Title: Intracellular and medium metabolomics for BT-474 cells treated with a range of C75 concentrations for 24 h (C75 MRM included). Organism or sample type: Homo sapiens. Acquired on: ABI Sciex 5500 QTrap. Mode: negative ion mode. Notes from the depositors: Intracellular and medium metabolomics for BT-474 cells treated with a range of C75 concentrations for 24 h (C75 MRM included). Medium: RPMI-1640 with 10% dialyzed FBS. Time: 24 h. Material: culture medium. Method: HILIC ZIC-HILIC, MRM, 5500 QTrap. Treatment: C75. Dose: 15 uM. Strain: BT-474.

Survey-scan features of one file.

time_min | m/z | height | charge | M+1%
7.44 | 71.014 | 4.5e4 | - | -
7.44 | 78.960 | 1.5e3 | - | -
7.51 | 78.960 | 2.5e3 | - | -
7.80 | 408.011 | 1.2e2 | - | -
8.22 | 78.960 | 2.0e3 | - | -
8.32 | 111.009 | 3.7e4 | - | -
8.35 | 173.009 | 4.0e3 | - | -
8.71 | 78.960 | 1.2e3 | - | -
8.99 | 78.960 | 2.0e3 | - | -
9.00 | 111.009 | 2.4e5 | - | -
9.15 | 173.009 | 2.6e4 | - | -
9.18 | 78.960 | 2.3e3 | - | -
9.64 | 78.960 | 1.3e3 | - | -
9.81 | 78.960 | 7.4e2 | - | -
13.02 | 131.083 | 1.1e7 | - | -
13.02 | 156.078 | 1.1e6 | - | -
